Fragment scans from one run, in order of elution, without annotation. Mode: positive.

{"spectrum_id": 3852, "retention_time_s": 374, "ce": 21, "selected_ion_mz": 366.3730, "peakList": [[366.3728,100],[284.2947,8]]}

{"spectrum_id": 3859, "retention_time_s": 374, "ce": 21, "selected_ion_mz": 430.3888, "peakList": [[430.3890,24],[360.0299,13],[311.2924,13],[200.9461,13],[158.9640,100],[98.9834,10],[60.0807,52]]}

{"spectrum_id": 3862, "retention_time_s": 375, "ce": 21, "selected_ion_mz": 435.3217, "peakList": [[435.3223,100],[393.2502,22],[391.9907,20],[387.8614,22],[354.1260,20],[318.3111,23],[202.0896,34],[159.8284,22],[107.1348,21]]}

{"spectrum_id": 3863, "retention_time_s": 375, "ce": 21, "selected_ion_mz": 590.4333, "peakList": [[590.4310,22],[360.7017,4],[207.2491,4],[102.1276,100]]}

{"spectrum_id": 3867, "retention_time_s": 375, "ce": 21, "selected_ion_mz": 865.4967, "peakList": [[865.4964,100],[654.3640,1],[625.0814,1],[527.2137,2],[509.2039,3],[481.2305,2],[463.2195,1],[176.9931,1]]}

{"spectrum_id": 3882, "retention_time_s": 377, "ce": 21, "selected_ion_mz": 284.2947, "peakList": [[284.2946,100],[284.0561,1]]}

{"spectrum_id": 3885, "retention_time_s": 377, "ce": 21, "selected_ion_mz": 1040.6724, "peakList": [[1040.6648,60],[1022.6613,76],[860.6136,20],[554.5143,20],[536.5026,100],[518.4930,81],[506.4922,23],[282.2790,11],[264.2685,62],[252.2681,14]]}

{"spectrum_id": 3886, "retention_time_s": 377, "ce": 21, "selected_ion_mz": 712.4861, "peakList": [[712.4883,43],[184.0730,4],[88.1120,100]]}

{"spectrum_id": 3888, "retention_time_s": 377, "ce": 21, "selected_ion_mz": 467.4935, "peakList": [[369.7902,37],[366.3729,59],[354.0621,36],[345.0551,43],[329.0151,59],[268.9778,47],[255.9138,38],[186.8077,40],[102.1278,100],[74.0965,100]]}

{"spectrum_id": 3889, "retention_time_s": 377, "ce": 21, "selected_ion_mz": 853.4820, "peakList": [[853.4808,100],[588.3984,1],[576.5070,6],[480.5422,1],[355.0663,2],[286.9902,30],[227.0268,1],[203.0852,7],[184.0728,2],[120.0360,1]]}

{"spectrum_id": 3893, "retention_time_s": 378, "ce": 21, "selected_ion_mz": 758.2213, "peakList": [[758.2213,100],[503.1068,10],[429.0881,12],[415.0362,14],[359.0286,11],[355.0707,12],[341.0179,9],[299.0621,24],[281.0514,13],[184.0732,22]]}

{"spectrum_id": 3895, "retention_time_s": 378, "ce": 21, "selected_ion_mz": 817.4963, "peakList": [[817.4962,100],[540.5190,1],[504.2965,1],[481.2295,2],[479.2104,1],[463.2207,2],[461.2040,2],[355.7031,1],[277.8026,1],[184.0737,1]]}

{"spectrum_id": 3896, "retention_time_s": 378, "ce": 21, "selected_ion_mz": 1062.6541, "peakList": [[1062.6548,100],[927.4899,1],[900.5985,4],[801.7715,1],[770.8957,1],[668.5029,1],[562.4412,1],[255.0489,1]]}

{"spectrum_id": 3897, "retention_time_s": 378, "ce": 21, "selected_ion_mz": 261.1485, "peakList": [[132.0877,100]]}

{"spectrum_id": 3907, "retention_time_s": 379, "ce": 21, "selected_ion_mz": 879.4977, "peakList": [[879.4969,100],[435.1884,1],[305.0009,2],[286.9903,31]]}

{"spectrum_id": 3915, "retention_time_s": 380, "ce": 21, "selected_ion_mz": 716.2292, "peakList": [[716.2280,60],[445.1185,27],[429.0886,35],[371.1018,56],[355.0710,100],[299.0620,28],[237.0799,39],[223.0637,32],[184.0732,54],[141.9398,23]]}

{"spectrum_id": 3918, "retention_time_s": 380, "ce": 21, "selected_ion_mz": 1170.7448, "peakList": [[1170.7452,100],[1153.7177,10],[985.5313,6],[875.5298,10],[819.4669,10],[787.4787,6],[731.4173,7],[293.1748,47],[237.1124,48],[209.1175,6]]}

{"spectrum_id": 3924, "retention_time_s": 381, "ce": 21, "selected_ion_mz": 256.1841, "peakList": [[256.1841,100],[194.0093,7],[88.0757,1]]}

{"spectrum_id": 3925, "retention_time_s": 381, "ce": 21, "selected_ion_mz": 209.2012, "peakList": [[209.2011,100],[167.0336,1],[149.0232,9]]}

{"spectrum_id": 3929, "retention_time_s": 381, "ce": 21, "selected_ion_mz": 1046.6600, "peakList": [[1046.6587,100],[884.6063,3]]}

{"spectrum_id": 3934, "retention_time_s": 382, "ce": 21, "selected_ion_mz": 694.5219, "peakList": [[694.5223,100],[184.0732,2]]}

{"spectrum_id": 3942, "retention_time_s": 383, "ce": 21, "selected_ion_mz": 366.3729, "peakList": [[366.3729,100],[284.2947,9]]}

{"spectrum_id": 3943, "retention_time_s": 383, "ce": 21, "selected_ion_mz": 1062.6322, "peakList": [[1062.6338,100],[900.5785,1]]}

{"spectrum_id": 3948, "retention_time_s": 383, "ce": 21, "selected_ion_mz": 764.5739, "peakList": [[764.5802,33],[697.5256,7],[184.0736,10],[102.1277,100]]}

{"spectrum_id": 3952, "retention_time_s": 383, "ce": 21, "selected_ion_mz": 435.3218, "peakList": [[435.3255,100],[177.1486,77],[108.8437,69],[107.0397,69],[103.8668,65],[57.0632,75]]}

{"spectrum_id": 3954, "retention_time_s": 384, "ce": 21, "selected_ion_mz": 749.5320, "peakList": [[669.3608,5],[577.5142,7],[418.0427,4],[339.2893,98],[313.2736,100],[311.2592,5],[184.0733,47],[88.1121,9]]}

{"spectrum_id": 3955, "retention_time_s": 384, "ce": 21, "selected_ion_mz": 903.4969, "peakList": [[903.4976,100],[767.0629,1],[647.2567,1],[626.5226,10],[625.5167,3],[286.9901,30]]}

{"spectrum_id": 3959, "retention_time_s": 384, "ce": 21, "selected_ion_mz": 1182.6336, "peakList": [[1182.6327,26],[1047.6610,8],[1046.6594,100]]}

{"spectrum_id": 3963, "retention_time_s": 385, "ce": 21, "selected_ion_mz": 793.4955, "peakList": [[793.4960,100],[551.8644,1],[481.2278,2],[463.2201,1],[455.2141,1],[437.2043,2],[340.2908,1],[184.0733,2],[145.0002,1],[98.9117,1]]}

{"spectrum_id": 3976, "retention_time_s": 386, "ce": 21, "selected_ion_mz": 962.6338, "peakList": [[962.6355,100],[665.2937,5],[611.3578,3],[609.2324,43],[591.2228,15],[563.2269,10],[555.2942,12],[499.2318,9],[443.1699,50],[219.1746,8]]}

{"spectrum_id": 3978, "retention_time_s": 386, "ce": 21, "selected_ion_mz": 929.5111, "peakList": [[929.5122,100],[793.4950,3],[305.0002,1],[286.9901,34]]}

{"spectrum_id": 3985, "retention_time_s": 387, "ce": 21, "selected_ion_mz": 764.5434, "peakList": [[575.5031,25],[184.0732,19],[102.1277,100]]}

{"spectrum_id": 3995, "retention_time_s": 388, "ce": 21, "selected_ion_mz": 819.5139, "peakList": [[819.5118,100],[481.2307,3],[463.2192,3]]}

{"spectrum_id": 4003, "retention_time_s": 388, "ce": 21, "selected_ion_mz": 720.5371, "peakList": [[720.5381,100],[203.0850,1],[184.0733,6]]}

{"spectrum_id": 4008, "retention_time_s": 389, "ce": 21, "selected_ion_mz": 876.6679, "peakList": [[876.6687,100],[819.5132,9],[339.2893,42],[102.1277,98]]}

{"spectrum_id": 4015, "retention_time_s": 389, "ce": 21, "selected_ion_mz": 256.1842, "peakList": [[256.1842,100],[194.0092,9]]}

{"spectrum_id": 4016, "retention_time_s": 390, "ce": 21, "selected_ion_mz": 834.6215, "peakList": [[834.6221,95],[698.5298,7],[552.5040,5],[356.0712,5],[355.0699,4],[339.2893,100],[283.0189,20],[184.0735,7]]}

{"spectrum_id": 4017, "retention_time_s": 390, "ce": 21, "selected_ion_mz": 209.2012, "peakList": [[209.2011,100],[167.0340,1],[149.0232,7],[127.1229,1]]}

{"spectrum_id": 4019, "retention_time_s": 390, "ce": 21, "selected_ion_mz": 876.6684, "peakList": [[820.5124,11],[819.5118,38],[793.4907,5],[601.5197,18],[340.2931,21],[339.2895,28],[103.1310,15],[102.1277,100]]}

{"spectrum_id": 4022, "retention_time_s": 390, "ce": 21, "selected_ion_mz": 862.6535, "peakList": [[844.6140,58],[602.5217,8],[538.5191,22],[521.5131,6],[520.5084,86],[502.4977,15],[339.2889,9],[282.2787,11],[264.2685,100],[252.2686,8]]}

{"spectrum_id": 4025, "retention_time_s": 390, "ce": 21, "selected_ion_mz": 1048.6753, "peakList": [[1048.6752,100],[886.6223,2]]}

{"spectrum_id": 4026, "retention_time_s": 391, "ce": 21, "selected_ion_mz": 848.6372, "peakList": [[848.6390,100],[789.5060,5],[712.4944,7],[665.5044,5],[589.5191,14],[509.2607,5],[339.2896,57],[194.7729,5],[184.0733,11],[102.1279,5]]}

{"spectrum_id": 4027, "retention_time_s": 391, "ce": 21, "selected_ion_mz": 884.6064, "peakList": [[884.6065,100],[283.0188,1]]}

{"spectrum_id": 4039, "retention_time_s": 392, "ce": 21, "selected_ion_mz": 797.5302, "peakList": [[461.2544,91],[460.2522,100],[459.2483,62],[400.9797,11],[363.2910,17],[340.2931,36],[339.2892,79],[221.2197,11],[184.0730,76],[120.9660,18]]}

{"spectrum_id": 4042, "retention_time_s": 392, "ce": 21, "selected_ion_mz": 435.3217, "peakList": [[435.3249,100],[369.3091,30],[307.1214,33],[235.8838,30],[140.8901,34]]}

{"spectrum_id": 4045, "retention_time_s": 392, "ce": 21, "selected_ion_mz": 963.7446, "peakList": [[963.7465,28],[905.5133,15],[862.6232,76],[844.6123,55],[520.5090,100],[502.4996,30],[444.1731,10],[264.2689,73],[203.0850,33],[102.1278,42]]}

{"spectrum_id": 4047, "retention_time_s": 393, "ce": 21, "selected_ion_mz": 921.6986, "peakList": [[870.6735,9],[862.6265,77],[844.6126,49],[785.5171,13],[520.5088,100],[502.5003,19],[302.9635,17],[281.9506,10],[264.2685,61],[184.0735,10]]}

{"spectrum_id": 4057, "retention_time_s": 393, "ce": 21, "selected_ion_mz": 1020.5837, "peakList": [[1020.5809,24],[885.6113,12],[884.6067,100],[264.2682,4]]}

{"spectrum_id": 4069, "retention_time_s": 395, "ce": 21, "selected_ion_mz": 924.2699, "peakList": [[924.2711,91],[788.4739,18],[577.5192,57],[445.1200,18],[429.0890,38],[371.1012,34],[359.0280,24],[355.0703,100],[299.0614,19],[281.0500,16]]}

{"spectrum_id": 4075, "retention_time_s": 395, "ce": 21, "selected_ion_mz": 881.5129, "peakList": [[881.5123,100],[286.9902,30]]}

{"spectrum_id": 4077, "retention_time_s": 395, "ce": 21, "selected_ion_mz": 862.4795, "peakList": [[862.4717,99],[844.6136,33],[726.5035,100],[667.4299,43],[602.5217,29],[543.4377,32],[538.5177,12],[520.5083,39],[264.2685,41],[146.9816,19]]}

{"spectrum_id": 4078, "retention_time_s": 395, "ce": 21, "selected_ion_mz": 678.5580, "peakList": [[184.0733,100]]}

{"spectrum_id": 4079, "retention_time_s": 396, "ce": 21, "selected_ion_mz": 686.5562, "peakList": [[668.5439,100],[545.4573,21],[506.4913,51],[488.4819,21],[432.0833,17],[431.0882,34],[357.0672,19],[250.2531,80],[203.0855,64],[184.0734,43]]}

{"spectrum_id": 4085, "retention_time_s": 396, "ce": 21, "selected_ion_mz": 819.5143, "peakList": [[819.5118,100],[745.8796,1],[463.2198,24],[463.1814,2],[366.3083,3],[365.3056,3],[340.2930,2],[339.2902,2],[336.1495,1],[184.0733,2]]}

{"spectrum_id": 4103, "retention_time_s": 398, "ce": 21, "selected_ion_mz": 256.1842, "peakList": [[256.1841,100],[194.0093,8],[88.0757,1]]}

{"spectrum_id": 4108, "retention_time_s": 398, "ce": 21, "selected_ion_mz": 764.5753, "peakList": [[764.5834,83],[623.5012,4],[203.0857,17],[184.0734,65],[102.1277,100]]}

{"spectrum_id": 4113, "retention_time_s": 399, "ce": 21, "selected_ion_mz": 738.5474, "peakList": [[738.5491,100],[597.4805,1],[555.4382,1],[184.1701,1],[184.0732,2]]}

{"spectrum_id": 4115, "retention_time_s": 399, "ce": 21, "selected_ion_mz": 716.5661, "peakList": [[698.5558,11],[536.5016,5],[518.4931,7],[264.2684,9],[184.0733,100]]}

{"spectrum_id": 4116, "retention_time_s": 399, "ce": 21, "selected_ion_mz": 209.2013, "peakList": [[209.2011,100],[149.0234,5],[135.0802,1]]}

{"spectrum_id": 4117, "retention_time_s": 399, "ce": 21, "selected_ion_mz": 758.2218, "peakList": [[758.2210,100],[740.5289,22],[739.5262,30],[415.0362,16],[359.0282,18],[355.0698,17],[339.2893,56],[299.0617,31],[281.0505,18],[184.0732,23]]}

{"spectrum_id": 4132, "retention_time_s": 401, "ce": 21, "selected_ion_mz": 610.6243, "peakList": [[610.6245,38],[537.5351,100],[356.0704,5],[355.0701,25],[299.3055,31],[282.2790,23],[281.2952,20],[74.0964,50]]}

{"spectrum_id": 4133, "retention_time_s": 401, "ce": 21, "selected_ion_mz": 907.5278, "peakList": [[907.5280,100],[625.2709,1],[463.2198,2],[286.9903,28]]}

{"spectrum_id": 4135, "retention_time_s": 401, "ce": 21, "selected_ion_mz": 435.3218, "peakList": [[435.3249,100],[326.9292,41],[258.8487,41],[233.0482,36],[185.9100,33],[135.8951,34],[86.9146,41],[59.0291,39]]}

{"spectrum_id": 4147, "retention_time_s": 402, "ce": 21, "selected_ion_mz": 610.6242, "peakList": [[538.5380,100],[537.5336,14],[356.0700,16],[355.0700,14],[300.3089,17],[299.3065,18],[283.2824,11],[282.2791,15],[281.2958,19],[74.0964,39]]}

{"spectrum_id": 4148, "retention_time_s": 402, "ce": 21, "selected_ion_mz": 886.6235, "peakList": [[886.6103,17],[627.5342,8],[626.5197,10],[604.5380,23],[603.5339,5],[284.0225,17],[283.0190,100]]}

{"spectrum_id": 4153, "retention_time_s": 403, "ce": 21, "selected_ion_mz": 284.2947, "peakList": [[284.2945,100],[203.0851,1]]}

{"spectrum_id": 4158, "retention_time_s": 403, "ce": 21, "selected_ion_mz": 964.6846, "peakList": [[964.6861,100],[907.5308,10],[828.4757,7],[741.4415,4],[652.6888,3],[603.5341,58],[286.9909,5],[215.8099,3],[202.0897,5],[102.1277,75]]}

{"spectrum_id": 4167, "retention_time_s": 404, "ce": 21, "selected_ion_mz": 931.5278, "peakList": [[931.5284,100],[654.5554,1],[286.9903,32]]}

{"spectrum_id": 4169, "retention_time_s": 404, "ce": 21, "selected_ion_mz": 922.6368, "peakList": [[922.6381,78],[603.5345,100],[339.2895,4],[302.9649,9]]}

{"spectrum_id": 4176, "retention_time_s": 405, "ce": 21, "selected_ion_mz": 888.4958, "peakList": [[752.5197,28],[693.4471,10],[628.5374,100],[627.5344,26],[569.4532,11],[342.3083,12],[341.3049,18],[146.9818,4]]}

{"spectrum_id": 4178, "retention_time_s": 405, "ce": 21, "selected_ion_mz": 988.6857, "peakList": [[988.6841,100],[931.5282,9],[917.3361,2],[628.5378,4],[627.5341,39],[341.3054,9],[314.1905,3],[286.9892,4],[137.0768,3],[115.8738,2]]}

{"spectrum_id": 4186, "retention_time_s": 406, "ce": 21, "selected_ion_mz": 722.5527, "peakList": [[722.5532,100],[184.0734,2]]}

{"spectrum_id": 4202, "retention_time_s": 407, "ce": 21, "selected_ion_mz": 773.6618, "peakList": [[725.5528,14],[700.5717,100],[682.5607,100],[589.5192,25],[538.5208,9],[520.5081,73],[502.4981,25],[282.2790,16],[264.2685,93],[184.0733,61]]}

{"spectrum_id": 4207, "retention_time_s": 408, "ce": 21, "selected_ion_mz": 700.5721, "peakList": [[184.0731,100]]}

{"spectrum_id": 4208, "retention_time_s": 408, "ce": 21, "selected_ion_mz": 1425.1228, "peakList": [[727.5680,4],[726.5613,87],[725.5566,100],[667.4866,35],[666.4832,48],[543.4934,19],[542.4907,27]]}

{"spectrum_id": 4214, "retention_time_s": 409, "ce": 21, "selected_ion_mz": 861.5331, "peakList": [[861.5318,80],[726.5620,5],[725.5564,100],[666.4829,73],[542.4904,42]]}

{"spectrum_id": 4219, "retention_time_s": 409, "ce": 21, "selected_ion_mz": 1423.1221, "peakList": [[1423.1129,56],[726.5595,5],[725.5581,12],[724.5598,6],[723.5572,100],[722.5539,99],[666.4810,7],[542.4912,6],[185.0770,7],[184.0735,45]]}

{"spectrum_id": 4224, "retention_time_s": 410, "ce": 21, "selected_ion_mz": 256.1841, "peakList": [[256.1842,100],[194.0093,7],[88.0758,1]]}

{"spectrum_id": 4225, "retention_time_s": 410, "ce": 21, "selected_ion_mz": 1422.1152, "peakList": [[1422.1085,89],[726.5600,6],[725.5549,16],[723.5553,7],[722.5535,100],[719.5415,5],[704.5753,7],[666.4834,10],[542.4911,5],[184.0733,98]]}

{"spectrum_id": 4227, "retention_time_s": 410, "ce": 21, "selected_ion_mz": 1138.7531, "peakList": [[1138.7543,100],[843.5402,11],[787.4761,13],[785.3535,8],[731.4145,32],[729.2906,17],[675.3522,25],[619.2892,20],[563.2270,32],[219.1745,7]]}

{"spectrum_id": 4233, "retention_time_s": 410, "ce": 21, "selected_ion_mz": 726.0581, "peakList": [[667.4861,41],[666.4825,100],[543.4935,32],[542.4901,90],[146.9817,11],[86.0963,18]]}

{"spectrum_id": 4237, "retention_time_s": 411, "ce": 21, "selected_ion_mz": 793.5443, "peakList": [[793.5482,87],[726.5586,10],[725.5562,100],[667.4901,6],[666.4827,72],[604.5401,11],[542.4901,43],[184.0731,24],[86.0966,8]]}

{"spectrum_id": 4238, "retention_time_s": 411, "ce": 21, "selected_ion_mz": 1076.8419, "peakList": [[1076.8417,12],[726.5610,22],[725.5566,100],[667.4849,11],[666.4832,46],[543.4926,5],[542.4900,22]]}

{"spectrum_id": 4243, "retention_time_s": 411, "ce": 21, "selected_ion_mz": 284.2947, "peakList": [[284.2947,100],[202.0900,1]]}

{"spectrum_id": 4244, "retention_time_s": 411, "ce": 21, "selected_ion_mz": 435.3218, "peakList": [[435.3255,100],[379.0888,30],[337.9832,35],[267.9556,29],[146.9112,33],[59.9972,34]]}

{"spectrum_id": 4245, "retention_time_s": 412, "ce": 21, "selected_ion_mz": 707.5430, "peakList": [[707.5381,78],[186.0777,5],[185.0769,17],[184.0732,100]]}

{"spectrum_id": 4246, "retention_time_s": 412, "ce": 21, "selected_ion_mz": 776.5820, "peakList": [[776.5853,79],[725.5551,7],[717.4505,5],[593.4531,6],[577.5178,12],[184.0733,100]]}

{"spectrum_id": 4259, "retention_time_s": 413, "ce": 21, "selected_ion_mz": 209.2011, "peakList": [[209.2011,100],[203.0860,2],[167.0338,1],[149.0233,5],[127.1232,1]]}

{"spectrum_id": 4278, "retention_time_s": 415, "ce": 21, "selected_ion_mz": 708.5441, "peakList": [[708.5424,6],[186.0777,28],[185.0769,36],[184.0732,100]]}

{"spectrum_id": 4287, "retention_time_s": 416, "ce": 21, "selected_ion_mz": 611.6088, "peakList": [[569.0207,28],[492.4785,46],[426.0466,32],[356.0709,100],[355.0704,93],[149.0452,31],[102.1278,60],[91.0102,27],[76.0476,36]]}

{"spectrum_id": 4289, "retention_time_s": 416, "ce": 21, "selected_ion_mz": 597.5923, "peakList": [[538.5387,68],[454.9189,24],[222.2662,24],[213.8942,23],[198.1644,23],[164.0951,25],[119.0931,26],[88.1122,100],[78.9058,22]]}

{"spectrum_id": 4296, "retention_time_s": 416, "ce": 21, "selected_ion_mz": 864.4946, "peakList": [[864.4953,100],[729.5214,7],[728.5191,100],[669.4453,39],[545.4542,25],[523.4714,11],[146.9818,24]]}

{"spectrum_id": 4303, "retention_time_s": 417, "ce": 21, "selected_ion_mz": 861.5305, "peakList": [[861.5366,100],[726.5662,4],[725.5561,95],[666.4827,72],[603.5339,18],[542.4903,44],[283.0190,9]]}

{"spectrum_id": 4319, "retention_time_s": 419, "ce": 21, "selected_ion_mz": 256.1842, "peakList": [[256.1840,100],[194.0092,7],[88.0757,1]]}

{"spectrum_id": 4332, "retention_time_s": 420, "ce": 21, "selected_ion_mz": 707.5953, "peakList": [[185.0769,16],[184.0732,100]]}

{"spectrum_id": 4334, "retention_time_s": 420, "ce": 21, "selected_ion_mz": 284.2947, "peakList": [[284.2946,100],[284.0561,1]]}

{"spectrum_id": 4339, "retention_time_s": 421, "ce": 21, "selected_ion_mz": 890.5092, "peakList": [[890.5093,100],[755.5387,6],[754.5355,89],[695.4618,38],[630.5533,35],[629.5505,11],[571.4693,34],[549.4883,11],[264.2686,7],[146.9818,19]]}

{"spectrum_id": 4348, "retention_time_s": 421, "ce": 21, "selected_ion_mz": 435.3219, "peakList": [[435.3252,100],[374.3607,4],[260.0429,3],[257.7170,3],[144.0178,3],[127.8428,3],[122.9035,3],[95.8825,4],[66.0079,3]]}

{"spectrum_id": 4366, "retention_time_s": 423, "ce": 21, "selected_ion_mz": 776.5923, "peakList": [[591.5344,100],[184.0732,16]]}

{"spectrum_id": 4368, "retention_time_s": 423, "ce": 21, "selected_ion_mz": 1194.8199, "peakList": [[732.4190,89],[731.4134,64],[730.2935,69],[729.2905,59],[676.3533,59],[675.3530,64],[620.2934,58],[619.2895,63],[564.2305,74],[563.2269,100]]}

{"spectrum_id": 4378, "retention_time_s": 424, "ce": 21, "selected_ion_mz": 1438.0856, "peakList": [[1438.0872,93],[732.5536,17],[706.5373,15],[184.0732,100]]}

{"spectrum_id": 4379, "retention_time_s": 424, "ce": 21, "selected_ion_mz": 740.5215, "peakList": [[740.5170,90],[600.5057,4],[599.5027,100],[339.2894,6],[313.2738,4],[311.2581,10],[184.0734,8]]}

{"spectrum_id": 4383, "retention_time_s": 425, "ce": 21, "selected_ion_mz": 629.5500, "peakList": [[629.5496,100],[341.3050,20],[121.1012,2],[109.1012,2],[95.0855,4],[93.0698,3],[85.1012,2],[81.0699,3],[71.0855,2],[67.0542,2]]}

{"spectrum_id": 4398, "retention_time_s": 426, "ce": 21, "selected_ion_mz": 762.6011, "peakList": [[762.5995,43],[719.4614,8],[621.4847,20],[578.5218,7],[577.5187,100],[184.0733,57],[164.0083,8]]}

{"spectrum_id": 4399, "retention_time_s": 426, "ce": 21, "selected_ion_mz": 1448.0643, "peakList": [[1448.0748,26],[733.5557,6],[732.5534,95],[184.0732,100]]}

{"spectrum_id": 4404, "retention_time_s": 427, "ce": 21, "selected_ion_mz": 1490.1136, "peakList": [[1490.1130,99],[1198.7991,6],[758.5692,18],[732.5535,18],[184.0732,100]]}

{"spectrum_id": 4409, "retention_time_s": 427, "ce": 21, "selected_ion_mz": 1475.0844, "peakList": [[1475.0868,100],[1109.8136,8],[1109.3126,8],[759.5724,14],[758.5695,13],[754.5359,7],[734.5604,5],[733.5555,7],[732.5535,7],[476.3129,6]]}

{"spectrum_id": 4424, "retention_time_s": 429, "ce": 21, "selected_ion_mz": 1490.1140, "peakList": [[760.5726,6],[759.5724,11],[758.5690,6],[754.5344,6],[734.5595,6],[733.5571,11],[732.5533,8],[185.0769,12],[184.0732,100]]}

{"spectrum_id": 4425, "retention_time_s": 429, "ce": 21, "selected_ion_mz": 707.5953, "peakList": [[185.0769,17],[184.0732,100]]}

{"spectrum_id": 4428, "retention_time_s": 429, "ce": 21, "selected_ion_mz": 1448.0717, "peakList": [[1448.0784,31],[733.5562,8],[732.5532,89],[184.0732,100]]}

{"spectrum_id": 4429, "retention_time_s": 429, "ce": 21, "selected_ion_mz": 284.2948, "peakList": [[284.2946,100],[88.0757,1]]}

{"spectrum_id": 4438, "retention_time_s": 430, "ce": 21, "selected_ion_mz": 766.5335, "peakList": [[766.5408,82],[707.4579,5],[625.5173,100],[583.4684,7],[339.2894,8],[184.0733,46],[102.1277,12]]}

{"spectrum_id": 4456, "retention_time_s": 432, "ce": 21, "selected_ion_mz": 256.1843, "peakList": [[256.1842,100],[194.0094,7],[88.0757,1]]}

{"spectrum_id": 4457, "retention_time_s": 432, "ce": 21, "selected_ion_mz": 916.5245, "peakList": [[916.5250,100],[781.5560,6],[780.5510,89],[721.4775,37],[597.4849,39],[575.5032,11],[146.9817,17]]}

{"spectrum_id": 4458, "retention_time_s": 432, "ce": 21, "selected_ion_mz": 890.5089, "peakList": [[890.5112,100],[755.5388,6],[754.5353,89],[695.4619,33],[631.5636,7],[571.4690,36],[549.4864,8],[146.9819,16]]}

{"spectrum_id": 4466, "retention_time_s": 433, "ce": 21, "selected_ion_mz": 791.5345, "peakList": [[650.5217,38],[606.5529,100],[605.5493,14]]}

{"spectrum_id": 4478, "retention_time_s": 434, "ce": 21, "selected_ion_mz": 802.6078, "peakList": [[770.5145,6],[642.2429,6],[619.5257,8],[618.5493,8],[617.5490,100],[603.5327,6],[505.2292,6],[413.2657,40],[184.0734,62],[102.1276,7]]}

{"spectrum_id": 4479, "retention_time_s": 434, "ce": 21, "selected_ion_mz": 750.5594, "peakList": [[185.0775,4],[184.0733,23],[88.1120,100]]}

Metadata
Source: Homo sapiens; human cytomegalovirus
Instrument: Thermo Orbitrap Exploris 240
Sample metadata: strain: primary human foreskin fibroblasts (HFF); method: positive mode, reversed phase C18; treatment: HCMV infection with vehicle (water); material: cultured primary fibroblast cells; time: 72 hours post infection; chromatography: Reversed phase; Phenomenex Kinetex C18 (100 x 2.1mm,2.6um)
Data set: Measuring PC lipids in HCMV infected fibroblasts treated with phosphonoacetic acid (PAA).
